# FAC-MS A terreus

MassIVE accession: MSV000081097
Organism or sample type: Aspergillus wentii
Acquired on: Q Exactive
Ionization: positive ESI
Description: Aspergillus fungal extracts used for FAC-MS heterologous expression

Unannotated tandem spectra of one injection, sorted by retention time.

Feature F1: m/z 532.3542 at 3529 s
403.2027 100
459.2654 28
347.1394 21
404.2061 16
105.0007 10
460.2689 6
291.0775 3

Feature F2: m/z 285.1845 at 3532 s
215.1062 100
285.1843 67
267.1737 24
229.1218 15
216.1094 14
257.1894 13
205.1219 11
173.0593 7
95.0859 7
225.1268 6
197.0959 6
187.0751 5
243.1740 5
268.1771 5
199.1110 5
187.1115 5
243.1379 5
211.1112 4

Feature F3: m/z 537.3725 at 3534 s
269.1891 100
270.1926 14
199.1112 11
269.2248 7
213.1269 4
227.1423 4
171.1164 3

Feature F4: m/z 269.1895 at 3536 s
269.1891 100
199.1112 37
213.1268 12
227.1424 9
157.0644 8
200.1145 5
171.0799 4
215.1427 3
185.0957 2
241.1580 2
214.1307 2
145.0644 1
83.0859 1
228.1476 1
189.1269 1

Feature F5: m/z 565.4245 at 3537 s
215.1062 100
285.1841 22
216.1095 11
229.1217 8
205.1218 7
173.0594 6
243.1374 4

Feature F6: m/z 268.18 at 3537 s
199.1112 100
213.1269 34
227.1425 24
157.0645 22
171.0800 12
215.1426 8
241.1581 7
185.0957 6
214.1347 4
253.1582 4
145.0645 4
228.1503 3
189.1269 3
83.0860 3

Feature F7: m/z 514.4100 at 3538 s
403.2026 100
347.1393 42
291.0773 10
459.2653 9

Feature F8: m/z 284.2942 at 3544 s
284.2939 100
215.1062 81
267.1737 30
229.1219 17
257.1896 13
205.1217 10
225.1269 8
95.0858 7
197.0955 7
243.1371 6
88.0761 5
187.1113 5
199.1110 5
211.1113 4
243.1737 4
187.0749 4
213.1264 4
269.1530 4

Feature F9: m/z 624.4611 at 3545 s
267.1737 100
70.0657 15
268.1771 13
197.0957 6
97.1015 5
83.0860 5
69.0705 4

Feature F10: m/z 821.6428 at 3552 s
191.1064 100
393.3146 45
411.3255 40
173.0959 25
175.1115 21
69.0705 14
215.1427 10
394.3180 9
213.1270 9
412.3285 8
192.1097 7
83.0860 6
109.1014 5
323.2362 5
267.1740 4
269.1893 4
309.2776 4
231.1375 4

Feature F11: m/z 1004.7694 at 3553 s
269.1893 100
270.1930 15
191.1060 13
70.0657 9
411.3252 8
213.1269 8
393.3148 7
173.0957 5
292.2631 4
327.2285 4
83.0859 4
227.1424 4
95.0858 4

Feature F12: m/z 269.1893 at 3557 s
269.1892 100
199.1113 41
213.1269 14
157.0645 9
227.1424 9
171.0800 5
200.1145 5
215.1428 3
241.1580 2
185.0958 2
83.0860 2
145.0645 2
228.1497 2
214.1319 1

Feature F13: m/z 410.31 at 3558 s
191.1061 100
173.0957 44
393.3140 30
175.1113 26
69.0704 21
215.1425 12
213.1268 9
83.0859 7
81.0703 5
109.1012 4
323.2359 4
231.1374 4
95.0858 4
267.1736 4
201.1269 4
187.1113 4
107.0856 3
269.1892 3

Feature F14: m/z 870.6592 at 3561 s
375.3035 100
376.3071 18
69.0705 15
249.1633 15
251.1789 11
83.0860 7
81.0704 4
250.1708 4
107.0857 4
95.0858 3
157.1010 3
267.1736 3
191.1064 3
175.1114 3

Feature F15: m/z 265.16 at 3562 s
265.1581 100
247.1476 62
232.1243 14
248.1509 11
217.1014 2
219.1168 2

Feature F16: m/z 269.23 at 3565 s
199.1113 100
213.1269 33
157.0645 22
227.1425 22
200.1146 12
171.0800 11
215.1427 8
185.0958 6
241.1581 5
145.0645 4
228.1498 4
83.0860 4
214.1308 3

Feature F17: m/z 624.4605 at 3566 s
267.1736 100
268.1770 16
70.0657 15
197.0956 5
97.1014 5
83.0859 5
69.0705 4

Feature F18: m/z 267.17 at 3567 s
267.1740 100
249.1634 68
250.1667 11
207.1165 11
197.1322 7
157.1010 6
197.0960 6
253.1581 6
248.1509 5
225.1270 5
234.1400 5
211.1113 4
193.1009 3
183.1168 3
181.1010 3
221.1321 3
252.1504 2
195.1166 2

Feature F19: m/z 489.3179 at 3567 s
489.3189 100
449.3022 91
447.2869 10
448.2917 10
95.0859 6
429.2981 4
69.0705 3

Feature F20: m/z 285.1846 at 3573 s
215.1063 100
285.1843 66
267.1738 24
229.1219 14
257.1896 13
205.1220 12
216.1095 12
173.0595 7
225.1270 6
197.0957 6
243.1376 5
187.0749 5
268.1770 5
243.1738 4
81.0704 4
187.1113 4
107.0857 4
199.1114 4

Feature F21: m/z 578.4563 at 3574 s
269.1893 100
270.1926 14
199.1113 10
213.1268 4
227.1427 3

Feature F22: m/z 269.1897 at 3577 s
269.1893 100
199.1113 38
213.1269 12
227.1426 8
157.0645 8
200.1147 5
171.0800 4
215.1428 3
185.0956 2
241.1577 2
228.1476 1
214.1353 1
189.1271 1
145.0645 1
83.0860 1

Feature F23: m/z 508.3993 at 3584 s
252.1588 100
270.1693 43
253.1621 13
84.0812 10
102.0916 8
271.1729 5
170.0809 4
151.0748 3
95.0859 3
104.1071 3
467.3120 3

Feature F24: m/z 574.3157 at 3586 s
352.1165 100
353.1202 16
269.1895 11
69.0705 4
323.0903 4
83.0860 4
307.0957 3
97.1015 3

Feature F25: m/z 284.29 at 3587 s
215.1062 100
284.2941 90
267.1739 40
229.1217 14
205.1220 10
257.1897 10
225.1270 9
199.1115 7
197.0957 7
187.1116 7
173.0596 7
243.1377 7
95.0858 5
81.0703 4
83.0860 4
239.1786 4
243.1736 4
109.1013 4

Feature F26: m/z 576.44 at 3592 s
353.1199 100
269.1893 82
292.2628 76
352.1167 56
354.1228 35
270.1928 21
285.1841 18
95.0859 9
81.0703 9
83.0860 9
257.1894 9
293.2658 8
69.0705 8
199.1116 7
97.1014 6
67.0549 5
227.1425 4
324.0929 4

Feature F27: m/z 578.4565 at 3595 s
269.1892 100
270.1926 16
199.1113 11
70.0657 7
347.1754 4
227.1427 4

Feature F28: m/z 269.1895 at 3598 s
269.1891 100
199.1112 38
213.1268 13
157.0644 9
227.1424 8
171.0799 5
200.1145 4
215.1426 3
185.0955 2
241.1580 2
145.0645 2
83.0859 2
253.1582 2
214.1312 1
228.1481 1
189.1271 1

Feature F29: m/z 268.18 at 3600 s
199.1112 100
213.1268 33
157.0644 22
227.1423 21
253.1579 14
171.0799 13
215.1425 9
268.1811 6
185.0956 6
241.1579 6
214.1345 5
197.1319 4
83.0859 4
189.1269 4
145.0644 4
254.1633 3

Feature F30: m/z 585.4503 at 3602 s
268.1814 100
253.1579 45
215.1061 22
269.1848 20
254.1612 10
81.0704 10
267.1733 8
95.0858 7
284.1756 6
269.1527 4
283.1685 4
226.1344 4
93.0701 4
109.1012 4
69.0705 3
70.0657 3

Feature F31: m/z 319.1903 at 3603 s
268.1815 100
253.1581 41
269.1848 16
215.1062 14
116.0706 8
254.1613 6
284.1765 5
269.1531 4
267.1737 3

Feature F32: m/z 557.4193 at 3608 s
268.1813 100
253.1579 44
215.1060 19
269.1849 14
254.1613 7
284.1765 7
267.1734 4
239.1422 4
241.1578 3
269.1529 3

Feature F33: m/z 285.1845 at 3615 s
215.1064 100
285.1844 90
267.1739 49
197.0958 26
216.1097 18
225.1270 16
229.1218 14
205.1223 13
257.1895 12
109.1013 10
268.1770 9
211.1116 8
269.1534 8
161.0960 7
95.0859 7
173.0593 6
197.1320 6
187.1113 6

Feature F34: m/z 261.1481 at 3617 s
149.0231 100
95.0859 9
201.1122 8
57.0706 7
148.8668 7
72.9436 6
150.0265 6
58.0659 5
71.0861 5
109.0646 4
80.1030 4
80.1052 4
157.9957 4
90.9243 4
75.0074 3
53.0202 3

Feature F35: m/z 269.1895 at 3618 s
269.1892 100
199.1113 39
213.1269 12
157.0645 8
227.1425 8
253.1580 7
171.0800 5
200.1146 4
254.1615 4
215.1428 3
241.1582 2
185.0957 2
83.0860 2
145.0644 1
214.1311 1
189.1268 1

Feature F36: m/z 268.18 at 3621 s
199.1112 100
253.1580 64
213.1268 32
268.1814 30
227.1425 23
157.0644 20
171.0800 12
254.1613 10
197.1321 9
215.1425 8
226.1347 7
241.1581 6
185.0957 6
239.1425 5
214.1348 5
83.0859 4
145.0645 3
228.1504 3

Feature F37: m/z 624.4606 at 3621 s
267.1737 100
70.0657 21
268.1771 14
197.0957 8
97.1014 7
83.0860 6
69.0705 6
111.1170 4
81.0704 4
269.1895 4
95.0859 4

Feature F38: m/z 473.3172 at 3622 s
361.1909 100
305.1290 30
362.1944 15
417.2544 10
249.0667 5
306.1322 4

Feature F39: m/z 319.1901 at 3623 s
268.1814 100
253.1580 41
269.1847 18
215.1062 15
284.1765 6
254.1614 6
269.1532 3
116.0706 3

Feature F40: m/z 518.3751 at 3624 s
361.1913 100
417.2546 42
362.1943 16
305.1295 9
418.2584 8
473.3183 7

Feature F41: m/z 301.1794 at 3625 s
268.1814 100
253.1580 65
215.1062 25
269.1846 19
269.0436 18
283.0592 14
254.1613 11
283.1686 8
284.1760 6
239.1425 5
269.1531 4
95.0858 4
267.1736 4
301.1788 4
183.0800 3
211.1113 3
205.1220 3
216.1098 3

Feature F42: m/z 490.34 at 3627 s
361.1911 100
417.2549 35
362.1945 15
305.1291 10
418.2582 8
59.0499 7
365.2096 7
379.2255 6
309.1476 6
473.3173 4
435.2885 4
323.1631 4
449.3014 3
421.2731 3

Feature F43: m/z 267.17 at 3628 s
253.1581 100
267.1737 93
197.1321 25
197.0958 12
211.1113 8
226.1348 8
239.1426 8
225.1269 8
211.1476 7
225.1632 3
238.1347 3
169.1007 3
183.0803 3
183.1163 3

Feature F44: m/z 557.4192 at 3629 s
268.1815 100
253.1580 45
215.1062 19
269.1848 13
284.1764 5
254.1613 5
269.1532 4
267.1739 3

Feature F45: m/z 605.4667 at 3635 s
269.1891 100
270.1926 14
199.1112 10
227.1424 4
132.1380 4

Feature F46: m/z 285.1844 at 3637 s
285.1843 100
215.1063 99
267.1737 52
197.0958 25
257.1894 15
225.1267 14
229.1218 14
216.1094 13
199.1113 10
205.1218 10
268.1773 9
173.0592 8
243.1374 7
243.1740 6
171.0801 5
211.1115 5
241.1583 5
269.1527 5

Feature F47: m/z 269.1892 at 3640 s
269.1891 100
199.1112 41
213.1268 13
157.0644 9
227.1424 9
171.0800 5
200.1145 5
215.1425 3
253.1579 3
185.0956 3
241.1580 2
254.1620 2
145.0644 2
83.0859 2
228.1481 2
214.1329 1
189.1269 1

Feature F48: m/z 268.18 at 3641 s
199.1112 100
213.1268 33
253.1579 24
227.1423 23
157.0644 21
268.1798 17
171.0799 12
215.1424 8
241.1579 6
185.0956 6
254.1619 4
214.1346 4
145.0644 4
83.0859 4
189.1268 3
228.1503 3

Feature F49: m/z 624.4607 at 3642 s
267.1734 100
70.0657 20
268.1768 13
197.0956 9
97.1014 7
83.0859 6
69.0704 5
111.1168 4

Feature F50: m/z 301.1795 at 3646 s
268.1816 100
253.1582 65
269.0438 42
283.0595 38
215.1063 25
269.1853 22
283.1689 19
254.1616 9
301.1791 8
95.0859 8
284.1750 8
205.1217 7
81.0704 7
284.0630 7
241.1585 6
109.1014 6
213.0906 6
270.0478 5

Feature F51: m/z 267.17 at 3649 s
267.1739 100
253.1582 49
197.0958 10
225.1270 8
197.1322 8
211.1115 5
226.1351 5
239.1426 5
238.1349 4
252.1505 3
249.1635 2
212.1199 2
199.1115 2
211.1478 2
183.0803 2
98.9845 2
187.1114 2
213.1274 2

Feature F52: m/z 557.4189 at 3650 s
268.1815 100
253.1581 46
215.1062 18
269.1848 14
254.1613 6
267.1739 5
269.1533 4
284.1763 4
226.1347 3
239.1422 3

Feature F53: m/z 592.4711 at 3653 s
269.1892 100
324.2885 27
270.1925 12
199.1113 12
102.0915 11
313.2726 6
84.0812 5
95.0858 5
81.0703 5
325.2919 5
261.2207 4
213.1268 4
227.1425 4
83.0860 3

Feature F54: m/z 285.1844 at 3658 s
285.1841 100
215.1062 83
267.1736 29
229.1218 17
216.1096 12
205.1217 10
257.1897 10
197.0957 9
225.1271 9
243.1374 8
173.0594 7
268.1774 5
95.0857 4
187.0749 4
81.0703 4
211.1110 4
239.1789 4
267.2101 4

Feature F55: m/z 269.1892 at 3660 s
269.1891 100
199.1111 36
213.1267 11
227.1424 8
157.0644 7
171.0800 5
200.1144 4
215.1427 3
251.1786 3
185.0957 2
241.1577 2
253.1580 2
145.0643 2
83.0858 2
228.1508 1

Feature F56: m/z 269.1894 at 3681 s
269.1892 100
199.1113 39
213.1268 13
227.1424 9
157.0644 8
171.0800 5
200.1146 5
215.1427 3
185.0957 2
241.1581 2
251.1788 2
145.0645 1
214.1317 1
83.0859 1
189.1269 1

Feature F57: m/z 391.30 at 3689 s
149.0231 100
69.0705 49
267.1738 24
391.2993 20
266.1660 17
83.0860 16
247.1476 13
239.1789 12
249.1634 11
265.1581 10
57.0706 9
150.0264 8
95.0858 8
71.0861 7
173.0958 6
373.2876 6
81.0704 6
239.1423 5

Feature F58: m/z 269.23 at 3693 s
199.1113 100
213.1269 35
157.0645 24
227.1425 23
200.1146 13
171.0800 13
215.1426 7
241.1578 5
185.0957 5
214.1311 4
145.0646 4
55.0550 4
189.1267 4
228.1472 3

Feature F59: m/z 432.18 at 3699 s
432.1815 100
69.0705 2
416.1522 1
95.0857 1
107.9171 1
415.1467 1
83.0859 1
109.1012 1
107.9211 1

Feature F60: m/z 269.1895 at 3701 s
269.1891 100
199.1112 39
213.1268 13
157.0644 8
227.1424 8
171.0799 5
200.1145 5
215.1426 3
185.0957 2
241.1580 2
83.0859 2
145.0644 1
214.1338 1
189.1269 1
